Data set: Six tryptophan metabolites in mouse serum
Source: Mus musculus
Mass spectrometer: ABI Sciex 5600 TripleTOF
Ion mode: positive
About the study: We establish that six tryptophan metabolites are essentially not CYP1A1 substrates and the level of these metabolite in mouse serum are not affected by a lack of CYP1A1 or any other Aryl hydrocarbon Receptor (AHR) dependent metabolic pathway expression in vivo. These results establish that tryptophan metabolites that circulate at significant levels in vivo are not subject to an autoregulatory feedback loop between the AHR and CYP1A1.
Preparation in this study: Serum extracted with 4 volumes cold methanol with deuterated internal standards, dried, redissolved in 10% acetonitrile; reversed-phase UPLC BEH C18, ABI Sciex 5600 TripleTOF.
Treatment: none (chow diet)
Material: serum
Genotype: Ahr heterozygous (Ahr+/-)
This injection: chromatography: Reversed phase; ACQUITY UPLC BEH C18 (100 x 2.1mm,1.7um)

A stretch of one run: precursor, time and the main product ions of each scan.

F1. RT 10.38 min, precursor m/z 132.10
    55.9352 0.28
    62.9280 0.25
    71.9261 0.14
    72.9343 1.00
    72.9420 0.14
    73.9367 0.55
    90.9027 0.75
    90.9391 0.54
    103.9557 0.26
    113.9562 0.28

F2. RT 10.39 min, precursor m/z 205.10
    117.0667 0.66
    149.0177 1.00

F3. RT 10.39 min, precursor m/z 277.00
    60.0789 0.11
    75.0224 0.07
    110.9998 0.81
    126.9920 0.08
    139.0026 0.02
    139.0109 0.03
    174.9622 1.00
    191.9875 0.67

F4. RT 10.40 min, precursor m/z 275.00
    172.8669 0.62
    257.0796 1.00
    257.1000 0.50
    257.1509 0.25

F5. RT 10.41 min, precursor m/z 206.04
    206.0503 0.50
    206.1192 1.00

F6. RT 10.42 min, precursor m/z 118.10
    55.9336 0.26
    56.0497 0.03
    56.9402 0.07
    57.0336 0.03
    58.0638 1.00
    59.0723 0.30
    71.9291 0.52
    72.9360 0.92
    76.9300 0.05
    89.9383 0.22

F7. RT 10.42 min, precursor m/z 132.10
    56.9319 0.12
    62.9297 0.13
    71.9303 0.33
    72.9360 1.00
    73.9365 0.40
    89.9446 0.15
    90.9007 0.37
    90.9396 0.13
    100.8859 0.04
    113.9523 0.31

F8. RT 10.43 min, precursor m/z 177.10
    55.9346 0.36
    65.0349 0.38
    75.0217 0.11
    77.0340 0.22
    91.0520 0.45
    117.9344 0.34
    121.0255 0.14
    131.0847 0.21
    135.9288 0.19
    149.0222 1.00

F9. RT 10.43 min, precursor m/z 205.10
    65.0383 0.43
    117.0648 1.00
    143.0837 0.32
    146.0563 0.64

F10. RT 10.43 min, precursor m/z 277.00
    60.0806 0.09
    75.0224 0.06
    110.9992 0.84
    114.0700 0.01
    129.0092 0.01
    139.0057 0.12
    174.9604 1.00
    191.9874 0.46

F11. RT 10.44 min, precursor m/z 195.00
    75.0205 0.12
    77.0394 0.75
    91.0572 0.26
    114.0013 0.36
    136.0450 0.24
    163.0749 1.00
    167.0631 0.26
    177.0877 0.45
    177.1187 0.09
    177.9623 0.18

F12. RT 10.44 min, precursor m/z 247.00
    55.0567 0.21
    124.0891 0.15
    125.0596 0.05
    131.0855 0.15
    141.0664 0.05
    171.0989 0.31
    201.1275 0.37
    226.1096 0.13
    229.1418 1.00
    229.1543 0.13

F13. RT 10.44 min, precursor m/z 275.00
    105.0683 0.51
    119.0830 0.54
    184.9891 0.17
    257.1444 0.20
    257.1749 1.00

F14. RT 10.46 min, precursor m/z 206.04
    206.1060 1.00

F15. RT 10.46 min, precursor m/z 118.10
    55.9336 0.30
    58.0646 1.00
    59.0725 0.17
    71.9296 0.26
    72.0791 0.04
    72.9377 0.85
    76.9305 0.13
    89.9367 0.07
    89.9461 0.04

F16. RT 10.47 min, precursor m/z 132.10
    55.9320 0.52
    56.9368 0.14
    62.9277 0.45
    71.9303 0.61
    72.9311 1.00
    73.9370 0.93
    89.9377 0.30
    90.9025 0.79
    90.9381 0.18
    113.9577 0.47

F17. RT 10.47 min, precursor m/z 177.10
    55.9327 0.20
    72.9341 0.16
    74.0126 0.12
    91.0529 0.35
    94.8965 0.41
    96.9596 0.25
    111.0011 0.10
    112.9976 0.67
    121.0279 0.15
    149.0225 1.00

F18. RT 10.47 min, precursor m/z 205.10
    69.0309 0.44
    91.0499 1.00
    130.9289 0.30
    159.0722 0.66
    169.0824 0.34

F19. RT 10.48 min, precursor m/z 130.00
    84.0797 1.00

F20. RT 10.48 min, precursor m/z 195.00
    77.0378 1.00
    81.0312 0.10
    112.9968 0.23
    114.0005 0.57
    121.0660 0.24
    135.1182 0.56
    149.0699 0.39
    163.0734 0.41
    165.0749 0.41
    167.0594 0.41

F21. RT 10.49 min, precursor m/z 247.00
    55.0137 0.04
    153.0938 0.19
    171.0973 0.40
    187.1446 0.14
    229.1436 1.00

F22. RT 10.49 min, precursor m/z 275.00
    93.0671 1.00
    116.9081 0.56

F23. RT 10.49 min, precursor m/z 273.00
    105.0713 0.17
    109.1024 0.26
    133.1017 1.00
    151.1061 0.41
    169.1210 0.21
    197.1105 0.87
    255.1618 0.66

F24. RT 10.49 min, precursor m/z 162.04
    70.0705 0.06
    73.0290 1.00
    116.0747 0.84
    144.0707 0.18

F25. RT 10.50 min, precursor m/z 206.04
    206.0974 1.00

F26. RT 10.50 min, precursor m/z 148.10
    132.0790 1.00

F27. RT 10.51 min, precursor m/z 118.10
    55.9349 0.29
    56.9414 0.02
    58.0653 1.00
    59.0726 0.19
    59.0796 0.03
    59.9282 0.02
    71.9303 0.31
    72.9377 0.65
    76.9316 0.07
    89.9408 0.33

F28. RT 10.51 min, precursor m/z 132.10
    55.9325 0.24
    62.9277 0.48
    71.9286 0.81
    72.9294 0.27
    72.9374 1.00
    73.9374 0.49
    73.9438 0.21
    89.9392 0.30
    90.9053 0.87
    90.9491 0.30

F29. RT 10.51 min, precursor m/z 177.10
    55.9406 0.14
    72.9369 0.49
    91.0513 0.28
    94.8940 0.19
    94.9039 0.33
    117.9337 0.21
    121.0303 0.21
    135.9328 0.22
    149.0228 1.00
    159.1087 0.97

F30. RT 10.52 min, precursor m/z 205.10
    77.0349 0.97
    81.0732 1.00
    187.1456 0.51

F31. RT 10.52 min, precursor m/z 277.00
    60.0808 0.08
    74.0144 0.02
    75.0223 0.07
    79.9807 0.01
    110.9996 0.84
    129.0064 0.01
    129.0141 0.03
    139.0035 0.10
    174.9608 1.00
    191.9885 0.47

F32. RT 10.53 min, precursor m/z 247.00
    55.0563 0.05
    97.1058 0.10
    125.0978 0.41
    229.1466 1.00

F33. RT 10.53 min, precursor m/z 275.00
    159.0766 0.23
    159.1096 0.47
    171.0936 0.73
    183.0975 1.00
    257.1633 0.59

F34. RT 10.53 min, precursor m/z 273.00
    79.0524 0.22
    81.0686 0.45
    85.0683 0.31
    105.0685 0.34
    131.0840 0.19
    151.0735 0.62
    159.1212 0.32
    167.0804 0.22
    255.1166 0.27
    255.1639 1.00

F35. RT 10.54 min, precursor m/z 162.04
    57.9352 0.09
    70.0634 0.04
    73.0282 1.00
    116.0691 0.25
    144.0596 0.03

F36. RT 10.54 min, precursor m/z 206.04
    73.0264 1.00

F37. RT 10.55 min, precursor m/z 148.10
    106.9038 0.21
    148.1035 1.00

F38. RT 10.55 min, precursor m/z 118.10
    55.9344 0.17
    58.0646 1.00
    59.0729 0.27
    59.9313 0.06
    61.9251 0.02
    71.9289 0.25
    72.9370 0.68
    89.9388 0.05

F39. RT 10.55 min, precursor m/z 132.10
    56.9394 0.13
    62.9298 0.45
    72.9295 0.41
    72.9370 0.11
    72.9410 0.25
    73.9373 0.46
    90.9020 1.00
    90.9350 0.14
    90.9463 0.12
    113.9569 0.27

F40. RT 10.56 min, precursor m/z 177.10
    65.0378 0.82
    72.9346 0.20
    72.9452 0.15
    115.0534 0.39
    117.9337 0.33
    121.0287 0.26
    131.0871 0.48
    134.8897 0.14
    149.0221 1.00
    158.9644 0.23

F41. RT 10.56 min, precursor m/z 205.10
    80.8732 1.00
    117.0688 0.90
    131.0896 0.95
    158.9378 0.35
    174.0540 0.73

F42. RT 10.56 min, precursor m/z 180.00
    120.9480 1.00

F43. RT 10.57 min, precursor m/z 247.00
    55.0573 0.03
    125.0925 0.14
    134.0573 0.08
    144.0723 0.11
    159.1042 0.20
    171.0999 0.29
    229.1443 1.00

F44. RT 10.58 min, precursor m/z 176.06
    93.9027 1.00

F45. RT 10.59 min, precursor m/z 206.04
    132.9075 0.22
    164.9070 1.00

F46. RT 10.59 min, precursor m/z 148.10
    61.9255 1.00

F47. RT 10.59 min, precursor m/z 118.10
    55.9328 0.20
    56.0471 0.02
    56.9412 0.05
    58.0654 1.00
    59.0731 0.30
    71.9285 0.34
    72.9362 0.74
    74.0602 0.04
    76.9324 0.11
    89.9378 0.11

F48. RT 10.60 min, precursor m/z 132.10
    51.0208 0.07
    55.9338 0.10
    62.9294 0.31
    72.9343 1.00
    73.9375 0.49
    89.9368 0.56
    90.9025 0.43
    113.9598 0.05

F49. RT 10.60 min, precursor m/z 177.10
    55.9304 0.15
    65.0366 0.17
    72.9335 0.23
    79.0550 0.24
    91.0512 0.26
    94.9014 0.07
    135.9283 0.84
    149.0248 1.00
    158.9643 0.09
    177.0969 0.18

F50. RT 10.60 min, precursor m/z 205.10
    115.0511 0.25
    118.0627 0.38
    128.0583 1.00
    149.0224 0.58

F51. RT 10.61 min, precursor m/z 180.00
    79.0510 1.00

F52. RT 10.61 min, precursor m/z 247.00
    55.0568 0.11
    91.0498 0.02
    97.1011 0.04
    125.0943 0.29
    129.0691 0.02
    137.0936 0.04
    171.1024 0.38
    229.1418 1.00

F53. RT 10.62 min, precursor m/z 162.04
    72.0394 0.10
    73.0293 0.86
    116.0694 1.00
    144.0629 0.22

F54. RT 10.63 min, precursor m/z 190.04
    79.0522 1.00

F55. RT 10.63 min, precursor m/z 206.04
    73.0281 1.00

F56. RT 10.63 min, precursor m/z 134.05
    73.0287 1.00

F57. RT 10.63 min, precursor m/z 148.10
    148.0341 0.33
    148.0822 1.00

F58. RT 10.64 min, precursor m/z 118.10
    55.9349 0.22
    56.9403 0.04
    58.0647 1.00
    59.0686 0.12
    71.9298 0.21
    72.9357 0.58

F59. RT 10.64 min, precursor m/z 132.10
    62.9297 0.54
    72.9374 1.00
    73.9381 0.53
    113.9635 0.26

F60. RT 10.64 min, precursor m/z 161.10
    56.9398 1.00

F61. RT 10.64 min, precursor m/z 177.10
    55.9340 0.77
    89.9386 0.39
    129.0691 0.23
    149.0146 0.75
    149.0276 1.00

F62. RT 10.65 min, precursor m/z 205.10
    91.0493 1.00
    123.0777 0.58

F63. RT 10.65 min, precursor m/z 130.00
    84.0795 1.00

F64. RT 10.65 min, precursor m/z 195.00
    95.0479 0.89
    121.0643 1.00
    123.0785 0.25
    163.0840 0.29

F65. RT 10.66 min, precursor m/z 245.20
    55.0581 0.49
    67.0543 0.41
    174.1405 0.22
    181.1825 0.67
    227.1869 1.00

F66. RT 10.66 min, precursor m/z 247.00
    55.0549 0.19
    109.1003 0.20
    171.1069 0.33
    229.1429 0.87
    229.1580 1.00

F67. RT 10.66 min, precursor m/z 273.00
    109.0583 1.00

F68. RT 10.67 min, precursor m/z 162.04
    70.0663 0.22
    73.0282 1.00
    116.0716 0.37

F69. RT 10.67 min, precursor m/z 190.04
    131.8958 1.00

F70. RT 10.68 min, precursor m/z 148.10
    148.0381 1.00
    148.0618 0.18

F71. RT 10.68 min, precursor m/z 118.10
    55.9351 0.16
    58.0649 1.00
    59.0746 0.14
    59.9275 0.07
    71.9292 0.29
    72.9369 0.60
    89.9381 0.09

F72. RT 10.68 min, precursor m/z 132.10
    55.9331 0.23
    56.9351 0.11
    62.9293 0.39
    71.9265 0.45
    72.9340 1.00
    73.9370 0.71
    77.0366 0.27
    89.9398 0.25
    103.9587 0.15

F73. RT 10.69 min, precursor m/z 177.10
    72.9342 0.17
    80.9968 0.18
    94.8995 0.13
    117.9349 0.21
    121.0381 0.14
    135.0210 0.38
    139.0043 0.46
    145.0313 0.16
    149.0241 1.00
    153.0213 0.32

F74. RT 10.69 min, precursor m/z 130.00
    70.9433 1.00

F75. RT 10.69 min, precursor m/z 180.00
    152.1052 1.00

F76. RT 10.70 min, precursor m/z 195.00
    67.0562 0.47
    77.0419 1.00
    136.0464 0.66
    163.0699 0.36

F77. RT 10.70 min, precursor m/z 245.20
    112.9924 0.28
    122.9663 0.20
    153.0218 0.73
    156.9806 0.50
    185.1342 0.24
    199.0138 0.63
    209.0500 1.00
    217.1217 0.20
    227.0218 0.60
    227.0611 0.34

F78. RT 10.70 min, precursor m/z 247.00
    114.9862 0.47
    142.9750 0.91
    158.9716 0.55
    171.0988 1.00
    229.0084 0.66
    229.0259 0.17
    229.0654 0.66
    229.1321 0.50
    229.1445 0.25

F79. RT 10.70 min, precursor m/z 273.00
    133.1006 1.00
    255.1576 0.69

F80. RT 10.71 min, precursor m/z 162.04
    70.0690 0.07
    73.0275 1.00
    116.0698 0.22

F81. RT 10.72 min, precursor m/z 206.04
    206.1026 1.00

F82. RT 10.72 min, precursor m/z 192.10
    133.9042 1.00

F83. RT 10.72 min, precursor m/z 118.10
    55.0558 0.03
    55.9342 0.14
    58.0650 1.00
    59.0724 0.24
    59.9310 0.04
    71.9299 0.18
    72.0847 0.02
    72.9360 0.57
    76.9328 0.03
    89.9381 0.12

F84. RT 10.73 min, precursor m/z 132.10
    62.9274 0.37
    62.9827 0.12
    71.9254 0.49
    72.9365 0.60
    72.9432 0.10
    73.9373 1.00
    89.9361 0.80
    90.8991 0.22
    90.9384 0.73
    103.9491 0.47

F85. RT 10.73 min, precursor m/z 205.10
    77.0356 0.20
    115.0569 1.00

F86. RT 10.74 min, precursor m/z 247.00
    79.0558 0.28
    125.0560 0.35
    148.0519 0.26
    158.9686 0.13
    158.9791 0.20
    186.9773 0.07
    229.0118 0.48
    229.1112 0.32
    229.1425 1.00

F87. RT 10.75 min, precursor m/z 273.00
    188.0646 0.96
    203.0681 1.00
    227.1153 0.79
    255.1514 0.84

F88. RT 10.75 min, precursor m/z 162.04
    55.9317 0.04
    70.0658 0.18
    73.0276 1.00
    116.0713 0.59
    144.0635 0.06

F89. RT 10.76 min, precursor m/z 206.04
    73.0292 0.79
    118.0644 1.00

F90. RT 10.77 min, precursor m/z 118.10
    55.9329 0.30
    58.0648 1.00
    59.0719 0.32
    71.9282 0.37
    72.0835 0.02
    72.9355 0.62
    76.9310 0.08
    89.9385 0.32

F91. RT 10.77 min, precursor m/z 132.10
    56.9343 0.09
    62.9283 0.44
    71.9297 0.19
    72.9334 1.00
    73.9365 0.52
    89.9386 0.42
    90.9039 0.53
    90.9393 0.27
    103.9559 0.10
    113.9566 0.24

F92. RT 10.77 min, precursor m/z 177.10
    55.9353 0.16
    59.9307 0.16
    65.0396 0.44
    72.9351 0.64
    94.8991 0.18
    121.0253 0.26
    131.0901 0.11
    135.9241 0.27
    139.0073 0.22
    149.0225 1.00

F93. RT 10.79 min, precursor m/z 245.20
    115.0547 0.36
    127.0498 0.37
    171.1173 0.43
    185.1299 0.90
    199.1198 0.47
    227.1780 1.00

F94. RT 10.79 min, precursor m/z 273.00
    73.0304 0.43
    175.0113 0.66
    197.0616 0.23
    227.1185 1.00
    255.1497 0.79

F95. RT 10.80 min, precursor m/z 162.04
    70.0659 0.14
    73.0282 1.00
    116.0698 0.46

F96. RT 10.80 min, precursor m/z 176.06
    176.1138 1.00

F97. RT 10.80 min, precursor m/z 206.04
    160.0957 1.00

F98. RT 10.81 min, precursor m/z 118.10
    55.9339 0.25
    56.9418 0.02
    58.0645 1.00
    59.0722 0.23
    59.9294 0.03
    61.9254 0.04
    71.9280 0.24
    72.9369 0.75
    76.9329 0.05
    89.9399 0.13

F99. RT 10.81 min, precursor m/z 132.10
    55.9330 0.28
    62.9293 0.56
    71.9277 0.27
    72.9352 1.00
    73.9376 0.62
    89.9396 0.42
    90.9026 0.71
    90.9411 0.23
    103.9514 0.20
    113.9596 0.26

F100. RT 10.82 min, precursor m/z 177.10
    55.9331 0.30
    65.0392 0.25
    72.9371 0.53
    91.0548 0.35
    94.8989 0.48
    96.9574 0.27
    130.9237 0.28
    131.0998 0.28
    135.9267 1.00
    149.0235 0.94
